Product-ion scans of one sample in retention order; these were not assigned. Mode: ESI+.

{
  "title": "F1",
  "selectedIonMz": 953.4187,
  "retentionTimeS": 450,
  "mz_values": [557.1700,556.1796,555.1730,422.2332,421.2303,404.1627,321.1437],
  "intensity_values": [6,17,49,19,100,6,8]
}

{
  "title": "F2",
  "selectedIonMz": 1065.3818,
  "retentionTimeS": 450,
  "mz_values": [555.1704,533.1915,384.1825,383.1848,382.1801,231.1747],
  "intensity_values": [5,14,8,34,100,17]
}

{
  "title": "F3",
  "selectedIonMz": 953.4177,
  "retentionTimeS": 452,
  "mz_values": [557.1687,556.1766,555.1705,422.2311,421.2287,404.1634,321.1398],
  "intensity_values": [7,18,49,19,100,7,9]
}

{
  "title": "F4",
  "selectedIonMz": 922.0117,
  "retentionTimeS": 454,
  "mz_values": [922.0129,809.6253,555.1630,422.2304,421.2383,404.1681,384.0448,301.1394,204.0876,184.0806],
  "intensity_values": [100,6,14,9,18,14,6,8,6,10]
}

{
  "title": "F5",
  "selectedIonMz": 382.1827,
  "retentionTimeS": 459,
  "mz_values": [231.1722,175.1086,163.0997,162.0951,161.0933,147.1182,147.0798,136.0234,133.0915,133.0657],
  "intensity_values": [27,31,5,7,100,8,11,7,6,8]
}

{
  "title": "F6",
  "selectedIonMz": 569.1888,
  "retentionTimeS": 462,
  "mz_values": [569.1898,420.1842,419.1826,418.1797,404.1642],
  "intensity_values": [47,6,24,100,4]
}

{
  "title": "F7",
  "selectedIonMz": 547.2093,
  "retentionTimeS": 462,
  "mz_values": [397.1981,396.1964,246.1911,245.1886,203.1419,189.1253,176.1139,175.1098,161.0941,147.0794],
  "intensity_values": [9,34,6,27,7,29,15,100,45,13]
}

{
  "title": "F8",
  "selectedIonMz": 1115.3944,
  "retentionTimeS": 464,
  "mz_values": [571.1914,570.1927,569.1884,418.1795],
  "intensity_values": [14,36,100,8]
}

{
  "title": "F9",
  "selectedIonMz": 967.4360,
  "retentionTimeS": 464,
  "mz_values": [571.1935,570.1882,569.1880,423.2427,422.2349,421.2304,418.1827,321.1442],
  "intensity_values": [6,15,46,4,17,100,7,7]
}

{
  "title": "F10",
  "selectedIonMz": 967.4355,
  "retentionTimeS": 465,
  "mz_values": [571.1879,570.2013,569.1892,422.2332,421.2318,418.1807,321.1395],
  "intensity_values": [7,14,41,22,100,9,10]
}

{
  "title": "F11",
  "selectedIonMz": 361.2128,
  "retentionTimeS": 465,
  "mz_values": [361.2144,322.2145,321.2199,321.1818,305.1526,245.2245,186.0836,185.0789,184.0689,158.9673],
  "intensity_values": [100,6,36,6,5,5,5,8,22,13]
}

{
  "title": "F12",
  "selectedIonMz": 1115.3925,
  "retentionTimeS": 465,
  "mz_values": [571.1884,570.1928,569.1891,569.0540,418.1807],
  "intensity_values": [16,36,100,4,9]
}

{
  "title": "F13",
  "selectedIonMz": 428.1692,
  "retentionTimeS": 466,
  "mz_values": [261.1844,232.1755,231.1722,175.1104,162.0985,161.0948],
  "intensity_values": [4,16,100,26,8,56]
}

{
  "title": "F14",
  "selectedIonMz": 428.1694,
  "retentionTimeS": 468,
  "mz_values": [261.1836,232.1776,231.1726,175.1095,162.0965,161.0945],
  "intensity_values": [5,18,100,25,8,62]
}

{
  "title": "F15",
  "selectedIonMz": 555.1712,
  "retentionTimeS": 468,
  "mz_values": [555.1696,406.1649,405.1626,404.1613,404.0879,261.1865,232.1718,231.1746,175.1094,161.0991],
  "intensity_values": [44,16,28,100,14,8,8,52,7,19]
}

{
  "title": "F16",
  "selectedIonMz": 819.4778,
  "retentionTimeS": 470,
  "mz_values": [422.2329,421.2314,321.1408,185.0742,184.0717,146.9812],
  "intensity_values": [19,100,14,9,100,5]
}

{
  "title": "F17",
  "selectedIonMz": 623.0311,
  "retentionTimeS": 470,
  "mz_values": [623.0344,558.0204,540.0082,477.9905,475.9957,455.9818,415.9724,413.9714,393.9752,351.9586],
  "intensity_values": [99,35,100,34,19,26,20,13,28,14]
}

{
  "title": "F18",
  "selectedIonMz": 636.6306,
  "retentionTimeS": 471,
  "mz_values": [282.2795,265.2719,264.2678,252.2673,250.2505],
  "intensity_values": [14,17,100,7,8]
}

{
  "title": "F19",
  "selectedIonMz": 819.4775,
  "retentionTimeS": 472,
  "mz_values": [423.2379,422.2353,421.2304,321.1424,185.0754,184.0722,146.9808],
  "intensity_values": [4,20,100,14,11,98,5]
}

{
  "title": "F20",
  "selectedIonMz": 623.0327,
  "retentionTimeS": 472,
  "mz_values": [623.0291,558.0159,541.0126,540.0066,477.9898,475.9939,455.9845,415.9751,413.9755,393.9725],
  "intensity_values": [100,42,17,99,38,23,27,16,15,20]
}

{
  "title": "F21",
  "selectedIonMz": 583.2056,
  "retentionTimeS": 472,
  "mz_values": [434.1718,433.2023,432.1943,432.1180,333.0849,244.9689,221.0582,215.1739,174.9518,146.9815],
  "intensity_values": [6,27,100,5,6,6,5,4,4,5]
}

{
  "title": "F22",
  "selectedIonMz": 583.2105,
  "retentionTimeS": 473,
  "mz_values": [583.2045,434.1965,433.1925,432.1974,432.1287,421.2374,365.0649,270.1439,269.1494,146.9852],
  "intensity_values": [47,7,24,100,11,7,6,8,5,6]
}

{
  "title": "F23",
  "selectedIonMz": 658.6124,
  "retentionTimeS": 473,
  "mz_values": [658.6136,656.6343,377.1884,282.2733,270.9840,184.0737,184.0536,177.0168,134.9939,95.0665],
  "intensity_values": [100,6,6,6,6,8,11,6,9,7]
}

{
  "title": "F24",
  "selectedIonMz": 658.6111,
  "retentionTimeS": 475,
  "mz_values": [658.6094,560.9330,421.2101,377.2115,319.3357,261.1278,252.8857,231.1497,184.0742,134.9987],
  "intensity_values": [100,5,9,7,5,4,6,5,11,5]
}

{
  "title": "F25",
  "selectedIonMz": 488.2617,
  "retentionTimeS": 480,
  "mz_values": [421.2307,382.1789,338.2612,337.2487,321.1442,232.1794,231.1725,175.1097,162.0978,161.0945],
  "intensity_values": [8,9,5,22,6,13,100,36,11,80]
}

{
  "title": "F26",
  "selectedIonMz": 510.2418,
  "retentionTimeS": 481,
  "mz_values": [510.2425,481.3039,398.0804,360.2290,359.2330,359.1444,283.2636,256.2567,247.1140,175.1042],
  "intensity_values": [100,3,5,11,68,4,4,5,3,3]
}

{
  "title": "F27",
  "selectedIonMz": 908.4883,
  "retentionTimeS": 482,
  "mz_values": [423.2364,422.2350,421.2308,321.1406,283.0165,146.9834],
  "intensity_values": [6,20,100,10,4,6]
}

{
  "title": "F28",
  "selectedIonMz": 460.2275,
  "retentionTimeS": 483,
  "mz_values": [460.2263,404.1744,404.1383,386.0318,288.2317,287.2369,241.0768,231.1743,177.1214,161.0921],
  "intensity_values": [100,14,11,5,8,42,7,21,7,5]
}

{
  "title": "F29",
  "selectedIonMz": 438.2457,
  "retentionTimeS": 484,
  "mz_values": [289.2389,288.2364,287.2363,231.1753,175.1119,161.0932],
  "intensity_values": [5,24,100,21,16,18]
}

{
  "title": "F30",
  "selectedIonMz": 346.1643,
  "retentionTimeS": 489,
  "mz_values": [346.1595,208.0202,179.1765,168.9891,167.9921,137.1318,136.0177,123.1117,109.0963,95.0762],
  "intensity_values": [12,20,5,7,100,5,6,15,13,6]
}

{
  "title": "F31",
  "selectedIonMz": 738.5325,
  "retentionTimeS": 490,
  "mz_values": [465.2812,464.2803,421.2411,413.2633,339.2603,215.1817,200.9494,185.0727,184.0744,126.0188],
  "intensity_values": [34,59,11,18,32,13,8,12,100,13]
}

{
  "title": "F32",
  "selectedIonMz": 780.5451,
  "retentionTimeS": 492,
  "mz_values": [780.5508,721.4730,597.4798,576.5026,575.4937,413.2633,394.3018,393.2932,184.0710,146.9797],
  "intensity_values": [10,10,13,5,6,39,6,57,100,39]
}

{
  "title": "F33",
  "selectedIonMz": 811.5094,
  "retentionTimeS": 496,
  "mz_values": [422.2349,421.2301,321.1421,184.0717,146.9803],
  "intensity_values": [21,100,14,45,7]
}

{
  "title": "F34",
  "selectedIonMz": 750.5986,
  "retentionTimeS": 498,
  "mz_values": [570.5228,414.2687,413.2635,301.1363,184.0701,146.9806],
  "intensity_values": [5,27,100,13,7,4]
}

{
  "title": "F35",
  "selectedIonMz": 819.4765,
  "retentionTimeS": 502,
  "mz_values": [422.2334,421.2308,321.1406,185.0733,184.0715,146.9818],
  "intensity_values": [20,100,15,7,77,6]
}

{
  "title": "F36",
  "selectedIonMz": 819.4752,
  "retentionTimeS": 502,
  "mz_values": [422.2325,421.2295,321.1392,185.0751,184.0709,146.9781],
  "intensity_values": [19,100,17,6,77,5]
}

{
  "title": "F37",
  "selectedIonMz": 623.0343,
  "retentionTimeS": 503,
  "mz_values": [623.0336,558.0118,540.0065,477.9867,476.0006,415.9731,413.9770,393.9718,208.0687,207.0638],
  "intensity_values": [100,37,93,39,26,20,25,34,18,36]
}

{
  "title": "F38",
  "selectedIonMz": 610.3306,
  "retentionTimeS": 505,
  "mz_values": [610.3313,460.3224,459.3221,383.1753,382.1794,232.1719,231.1691,227.0619,200.9512,161.0973],
  "intensity_values": [100,8,21,3,6,3,10,3,5,5]
}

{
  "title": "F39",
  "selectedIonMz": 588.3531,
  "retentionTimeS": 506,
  "mz_values": [437.3390,382.1818,326.2180,325.2149,232.1761,231.1725,219.1736,213.0905,175.1078,161.0952],
  "intensity_values": [39,25,20,100,16,91,18,15,16,31]
}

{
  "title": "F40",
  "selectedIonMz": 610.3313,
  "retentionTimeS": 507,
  "mz_values": [610.3303,498.2078,461.3333,460.3243,459.3207,382.1737,283.2686,231.1714,227.0621,161.0941],
  "intensity_values": [100,1,1,9,28,2,2,3,1,2]
}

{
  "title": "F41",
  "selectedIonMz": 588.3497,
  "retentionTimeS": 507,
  "mz_values": [438.3362,437.3367,382.1803,326.2192,325.2149,232.1757,231.1736,219.1731,175.1112,161.0930],
  "intensity_values": [10,31,21,20,100,15,86,19,18,35]
}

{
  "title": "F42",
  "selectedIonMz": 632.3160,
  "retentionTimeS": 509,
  "mz_values": [632.3170,454.1404,453.1407,406.1508,405.1668,404.1649,334.0832,301.1356,264.2653,231.1719],
  "intensity_values": [4,4,14,6,27,100,12,6,20,5]
}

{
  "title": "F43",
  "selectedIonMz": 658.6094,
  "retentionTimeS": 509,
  "mz_values": [658.6113,441.2867,421.2236,269.1969,267.1291,231.1812,184.8875,184.0656,161.0952,120.9686],
  "intensity_values": [100,4,12,3,3,6,5,4,5,3]
}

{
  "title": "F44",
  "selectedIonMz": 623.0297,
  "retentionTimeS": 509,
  "mz_values": [623.0341,558.0168,541.0118,540.0069,477.9828,475.9933,455.9879,415.9755,413.9757,393.9684],
  "intensity_values": [93,35,19,100,40,20,20,15,16,27]
}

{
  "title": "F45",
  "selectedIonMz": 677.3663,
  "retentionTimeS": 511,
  "mz_values": [677.3650,565.2450,421.2311,417.2238,399.2120,305.0929,287.0787,200.9465,184.0673,157.0781],
  "intensity_values": [100,28,8,21,23,16,12,13,7,7]
}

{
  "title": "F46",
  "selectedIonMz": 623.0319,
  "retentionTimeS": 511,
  "mz_values": [623.0272,558.0193,540.0073,477.9931,476.0005,455.9831,421.2286,413.9801,393.9682,331.9561],
  "intensity_values": [82,30,100,34,22,18,16,17,27,16]
}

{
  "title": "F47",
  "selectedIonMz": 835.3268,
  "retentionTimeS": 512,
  "mz_values": [778.6042,654.6177,455.1499,454.1467,421.2272,406.1567,405.1651,404.1618,184.0699,146.9786],
  "intensity_values": [7,9,9,34,14,7,29,100,49,9]
}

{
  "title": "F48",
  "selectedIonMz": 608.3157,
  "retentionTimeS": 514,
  "mz_values": [608.3163,568.3228,537.2308,522.2047,496.1953,468.1441,467.1475,466.1436,283.2555,200.9509],
  "intensity_values": [100,5,4,5,9,6,16,32,7,10]
}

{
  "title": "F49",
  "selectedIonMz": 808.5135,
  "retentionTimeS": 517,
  "mz_values": [808.5121,751.5317,627.5303,605.5497,527.2607,526.2565,421.2285,321.1458,184.0715,146.9791],
  "intensity_values": [34,9,10,7,8,32,44,7,100,35]
}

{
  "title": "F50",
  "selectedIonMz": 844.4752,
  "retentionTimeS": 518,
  "mz_values": [844.4830,780.5544,780.5085,693.4687,597.4800,422.2423,421.2307,226.9530,184.0715,146.9802],
  "intensity_values": [86,26,21,32,20,24,42,12,100,20]
}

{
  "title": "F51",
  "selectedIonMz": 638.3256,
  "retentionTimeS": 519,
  "mz_values": [638.3277,488.3227,487.3143,311.2947,283.2675,282.2816,265.2682,264.2657,252.2636,250.2521],
  "intensity_values": [100,11,38,3,5,7,8,35,5,3]
}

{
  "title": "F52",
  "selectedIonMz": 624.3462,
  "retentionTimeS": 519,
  "mz_values": [624.3474,622.3295,622.0289,558.0115,540.0051,477.9929,475.9930,474.3422,473.3373,455.9875],
  "intensity_values": [79,9,100,6,17,7,5,7,23,7]
}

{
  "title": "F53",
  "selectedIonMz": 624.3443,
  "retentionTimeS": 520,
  "mz_values": [624.3431,622.0276,558.0180,541.0071,540.0052,477.9930,475.9980,473.3320,393.9706],
  "intensity_values": [34,100,7,4,18,6,5,7,5]
}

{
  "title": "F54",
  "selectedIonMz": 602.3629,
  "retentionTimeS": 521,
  "mz_values": [600.3439,582.3439,449.3371,404.1544,382.1815,340.2361,339.2289,231.1717,175.1117,161.0966],
  "intensity_values": [100,44,72,36,42,27,70,87,28,62]
}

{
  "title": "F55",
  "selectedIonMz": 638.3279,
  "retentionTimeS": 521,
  "mz_values": [638.3303,487.3089,421.2361,311.2932,283.2628,282.2738,265.2706,264.2657,252.2693,250.2484],
  "intensity_values": [35,11,8,9,16,27,16,100,12,12]
}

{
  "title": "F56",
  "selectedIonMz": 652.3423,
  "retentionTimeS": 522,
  "mz_values": [624.3320,623.3351,622.3300,471.3217],
  "intensity_values": [17,39,100,20]
}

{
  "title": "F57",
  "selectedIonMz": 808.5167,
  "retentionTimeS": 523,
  "mz_values": [808.5116,806.5656,751.5292,627.5353,527.2598,526.2573,421.2322,185.0681,184.0723,146.9800],
  "intensity_values": [37,7,8,8,6,39,37,6,100,54]
}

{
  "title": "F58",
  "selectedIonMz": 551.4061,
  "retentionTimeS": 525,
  "mz_values": [551.4030,549.3751,404.1740,269.1492,216.9319,203.0273,150.1214],
  "intensity_values": [100,7,2,12,2,2,2]
}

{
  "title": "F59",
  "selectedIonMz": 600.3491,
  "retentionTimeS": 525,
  "mz_values": [600.3513,421.2395,405.1701,404.1651,233.1881,231.1772,231.1492,200.9505,158.9526,135.0021],
  "intensity_values": [100,10,8,58,6,8,8,17,9,11]
}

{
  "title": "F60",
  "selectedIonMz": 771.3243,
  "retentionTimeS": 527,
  "mz_values": [771.3266,700.2435,630.1567,629.1549,622.3373,621.3176,620.3204,421.2293,184.0706,146.9789],
  "intensity_values": [100,3,4,9,5,3,6,5,8,4]
}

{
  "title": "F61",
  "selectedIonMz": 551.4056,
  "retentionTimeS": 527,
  "mz_values": [551.4042,549.4008,421.2281,321.1352,301.1421,269.1489,241.0780,184.8857,153.1369,134.9899],
  "intensity_values": [100,2,2,2,4,17,2,7,6,3]
}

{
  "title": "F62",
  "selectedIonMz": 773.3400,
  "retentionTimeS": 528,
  "mz_values": [773.3402,771.3264,624.3332,623.3357,622.3309,471.3213,421.2295],
  "intensity_values": [100,12,5,18,42,4,2]
}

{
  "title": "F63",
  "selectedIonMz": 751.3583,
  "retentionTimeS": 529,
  "mz_values": [584.3415,583.3401,582.3378,471.2172,470.2129,450.3430,449.3392,383.1870,382.1811,231.1735],
  "intensity_values": [12,39,100,6,16,19,57,7,22,15]
}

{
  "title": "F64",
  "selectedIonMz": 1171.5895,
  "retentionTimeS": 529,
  "mz_values": [776.3406,775.3432,774.3442,773.3400,421.2300],
  "intensity_values": [5,21,54,100,5]
}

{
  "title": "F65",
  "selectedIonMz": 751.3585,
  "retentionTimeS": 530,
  "mz_values": [584.3444,583.3428,582.3388,470.2130,450.3436,449.3369,382.1791,231.1725,184.0687,161.0941],
  "intensity_values": [17,45,100,18,22,69,22,15,7,7]
}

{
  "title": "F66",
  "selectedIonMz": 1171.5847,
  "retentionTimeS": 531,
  "mz_values": [775.3462,774.3454,773.3425,421.2308],
  "intensity_values": [23,51,100,7]
}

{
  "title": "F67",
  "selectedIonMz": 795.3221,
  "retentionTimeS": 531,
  "mz_values": [645.3015,644.3120,623.3364,622.3265,473.3262,472.3252,471.3200,231.1674,184.0721,146.9798],
  "intensity_values": [4,13,5,10,6,43,100,5,24,5]
}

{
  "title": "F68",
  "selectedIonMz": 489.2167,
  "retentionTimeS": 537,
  "mz_values": [422.2299,421.2325,322.1498,321.1395,226.9500,221.0550,216.9114,200.9514,158.9607,146.9795],
  "intensity_values": [21,100,9,74,12,21,14,13,19,25]
}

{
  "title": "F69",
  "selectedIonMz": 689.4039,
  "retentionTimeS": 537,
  "mz_values": [689.4062,687.4199,686.4185,686.3305,535.4140,421.2324,411.2450,301.1447,226.9481,189.0182],
  "intensity_values": [61,68,100,25,38,41,40,59,22,30]
}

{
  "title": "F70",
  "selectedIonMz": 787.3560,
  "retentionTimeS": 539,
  "mz_values": [787.3574,785.3481,637.3477,636.3487,486.2609,185.0739,184.0719,148.0021],
  "intensity_values": [35,7,7,17,8,5,100,5]
}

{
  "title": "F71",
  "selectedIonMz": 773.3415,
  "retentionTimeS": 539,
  "mz_values": [773.3463,623.3306,622.3348,422.2373,421.2277,377.2049,321.1375,226.9492,184.0717,146.9799],
  "intensity_values": [50,14,49,15,86,29,22,23,100,22]
}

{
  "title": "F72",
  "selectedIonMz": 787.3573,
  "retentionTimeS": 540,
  "mz_values": [787.3573,638.3519,637.3492,636.3448,486.2654,485.3346,185.0733,184.0721,148.0023],
  "intensity_values": [100,9,29,68,7,7,6,83,4]
}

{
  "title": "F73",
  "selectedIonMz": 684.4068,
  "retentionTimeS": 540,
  "mz_values": [684.4066,623.3304,622.3419,536.4085,535.4049,421.2297,406.1689,405.1669,404.1609,216.9216],
  "intensity_values": [100,10,11,7,21,13,8,24,69,9]
}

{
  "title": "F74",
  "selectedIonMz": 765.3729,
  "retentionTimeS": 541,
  "mz_values": [597.3587,596.3557,470.2090,464.3455,463.3560,421.2228,396.1941,231.1753,184.0707,146.9803],
  "intensity_values": [43,100,12,14,60,14,12,20,37,14]
}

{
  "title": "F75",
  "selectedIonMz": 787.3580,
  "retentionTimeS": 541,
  "mz_values": [787.3602,638.3523,637.3531,636.3469,486.2626,485.3382,421.2259,185.0741,184.0723],
  "intensity_values": [100,8,27,72,7,10,4,3,69]
}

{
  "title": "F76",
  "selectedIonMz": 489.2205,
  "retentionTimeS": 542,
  "mz_values": [422.2327,421.2302,321.1430,226.9473,221.0535,216.9169,203.0368,184.8849,158.9612,146.9816],
  "intensity_values": [27,100,66,9,22,22,8,8,11,42]
}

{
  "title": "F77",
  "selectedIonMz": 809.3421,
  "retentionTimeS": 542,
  "mz_values": [751.5367,627.5295,605.5231,527.2551,526.2568,486.3435,485.3398,421.2313,184.0715,146.9803],
  "intensity_values": [23,19,16,16,55,35,89,62,100,75]
}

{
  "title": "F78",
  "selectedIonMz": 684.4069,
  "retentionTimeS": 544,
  "mz_values": [684.4062,533.3945,422.2365,421.2230,405.1644,405.1184,404.1655,321.1395,226.9507,216.9218],
  "intensity_values": [98,16,11,49,19,14,100,11,12,16]
}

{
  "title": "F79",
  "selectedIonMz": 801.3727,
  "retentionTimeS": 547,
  "mz_values": [801.3718,651.3719,650.3723,421.2361,226.9518,216.9185,200.9553,185.0707,184.0722,146.9822],
  "intensity_values": [38,10,16,12,13,5,6,6,100,7]
}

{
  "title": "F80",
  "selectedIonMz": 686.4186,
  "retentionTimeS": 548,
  "mz_values": [686.4213,684.4009,536.4096,535.3995,421.2223,404.1544,233.1884,226.9467,216.9185,158.9713],
  "intensity_values": [100,4,3,5,6,5,3,5,2,2]
}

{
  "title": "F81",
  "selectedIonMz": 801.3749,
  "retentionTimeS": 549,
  "mz_values": [801.3802,651.3575,650.3678,421.2271,226.9537,216.9263,200.9484,185.0772,184.0718,134.9979],
  "intensity_values": [25,7,16,6,9,5,11,5,100,7]
}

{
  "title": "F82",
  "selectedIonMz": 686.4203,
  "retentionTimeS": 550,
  "mz_values": [686.4203,684.3958,536.4121,535.4109,422.2212,421.2305,404.1720,319.3043,233.1900,226.9514],
  "intensity_values": [100,2,1,5,2,4,2,1,3,2]
}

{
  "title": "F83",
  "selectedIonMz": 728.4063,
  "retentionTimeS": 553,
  "mz_values": [728.4041,685.4373,578.3974,577.4000,421.2332,421.1904,331.1795,226.9521,184.0668,146.9813],
  "intensity_values": [100,6,20,36,16,4,4,4,7,5]
}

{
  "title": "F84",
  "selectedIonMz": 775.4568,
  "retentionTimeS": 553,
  "mz_values": [773.3475,708.3924,422.2331,421.2328,377.2018,377.1516,321.1465,226.9507,184.0684,146.9815],
  "intensity_values": [13,11,25,100,27,9,27,7,20,12]
}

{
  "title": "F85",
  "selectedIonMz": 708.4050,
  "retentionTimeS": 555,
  "mz_values": [708.4037,536.4180,535.4047,422.2474,421.2323,337.2257,200.9476,196.9831,195.9800,184.0735],
  "intensity_values": [100,7,35,7,26,9,16,8,63,13]
}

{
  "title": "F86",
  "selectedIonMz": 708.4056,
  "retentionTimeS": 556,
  "mz_values": [708.4040,536.4069,536.3609,535.4097,421.2316,321.1479,231.1738,200.9518,195.9790,184.0724],
  "intensity_values": [100,9,9,23,36,13,10,16,50,9]
}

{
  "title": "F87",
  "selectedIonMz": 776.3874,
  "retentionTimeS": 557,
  "mz_values": [773.3422,709.4003,708.4008,422.2364,421.2292,377.2020,321.1396,226.9489,184.0696,146.9808],
  "intensity_values": [10,12,28,20,100,40,19,9,25,20]
}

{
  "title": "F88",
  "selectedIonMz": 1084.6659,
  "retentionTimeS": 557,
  "mz_values": [687.4279,687.3834,686.4121,422.2332,421.2280,421.1251,270.9720,226.9447,200.9480,158.9634],
  "intensity_values": [10,9,19,23,100,6,9,29,10,10]
}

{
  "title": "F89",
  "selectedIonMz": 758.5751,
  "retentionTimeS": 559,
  "mz_values": [421.2321,226.9525,216.9188,185.0772,184.0713],
  "intensity_values": [15,12,8,5,100]
}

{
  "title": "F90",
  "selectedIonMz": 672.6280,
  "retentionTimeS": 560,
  "mz_values": [672.6271,629.3571,421.2466,305.2941,226.9504,221.0591,216.9193,200.9500,200.9271,135.0010],
  "intensity_values": [100,8,17,12,11,7,20,21,11,15]
}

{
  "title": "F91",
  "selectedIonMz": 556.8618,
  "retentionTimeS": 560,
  "mz_values": [422.2334,421.2289,421.1576,321.1472,226.9489,218.9186,216.9197,184.8785,159.9650,158.9647],
  "intensity_values": [27,100,13,19,63,15,57,10,11,51]
}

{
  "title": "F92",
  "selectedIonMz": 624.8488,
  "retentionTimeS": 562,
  "mz_values": [623.0338,622.0287,559.4096,539.9943,422.2272,421.2292,226.9534,218.9114,216.9164,158.9609],
  "intensity_values": [22,100,6,5,6,26,10,4,10,5]
}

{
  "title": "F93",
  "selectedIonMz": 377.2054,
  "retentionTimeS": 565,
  "mz_values": [377.2048,321.1322,277.1159,221.0558,221.0209,203.0403,184.8924,146.9828,141.0882,135.0063],
  "intensity_values": [100,10,58,25,7,10,6,33,20,8]
}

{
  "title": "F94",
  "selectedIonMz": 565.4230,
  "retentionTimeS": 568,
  "mz_values": [565.4213,563.3772,421.2159,270.1473,269.1460,264.2665,264.2291,226.9498,158.9609,135.0035],
  "intensity_values": [100,7,6,8,41,10,8,38,20,6]
}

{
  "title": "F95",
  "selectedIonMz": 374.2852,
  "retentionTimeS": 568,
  "mz_values": [374.2842,372.3713,321.1461,283.2653,277.1144,221.0449,203.0395,162.0403,149.0238,146.9834],
  "intensity_values": [100,3,6,9,8,5,3,3,3,4]
}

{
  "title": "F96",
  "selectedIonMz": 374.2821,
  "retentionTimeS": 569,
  "mz_values": [374.2827,321.1322,283.2637,277.1108,277.0816,221.0455,176.0555,162.0492,148.0286,146.9815],
  "intensity_values": [100,13,15,15,7,9,5,6,6,8]
}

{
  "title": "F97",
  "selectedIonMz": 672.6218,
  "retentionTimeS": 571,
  "mz_values": [672.6237,421.2372,421.2011,305.2982,292.3001,274.2685,273.0924,226.9454,218.9209,200.9529],
  "intensity_values": [100,6,3,2,3,3,2,4,2,3]
}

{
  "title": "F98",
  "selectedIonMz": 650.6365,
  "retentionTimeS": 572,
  "mz_values": [292.2986,282.2750,265.2692,264.2657,252.2710],
  "intensity_values": [6,18,21,100,7]
}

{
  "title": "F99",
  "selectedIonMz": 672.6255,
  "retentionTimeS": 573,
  "mz_values": [672.6231,422.2287,421.2273,274.2147,270.9806,264.2687,226.9487,216.9197,200.9497,134.9948],
  "intensity_values": [100,1,4,1,1,2,2,3,1,1]
}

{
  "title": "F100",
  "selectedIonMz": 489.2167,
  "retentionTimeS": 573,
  "mz_values": [487.3621,422.2384,421.2296,321.1392,272.8217,221.0565,216.9242,203.0440,158.9644,146.9777],
  "intensity_values": [7,32,100,43,8,17,7,9,11,22]
}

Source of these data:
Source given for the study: animalia
Acquired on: maXis
Preparation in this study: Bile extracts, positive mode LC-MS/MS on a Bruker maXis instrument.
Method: positive mode LC-MS/MS, maXis
Material: bile
Dataset: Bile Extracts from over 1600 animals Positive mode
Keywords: Bile Acids, Animals, Bile Salts
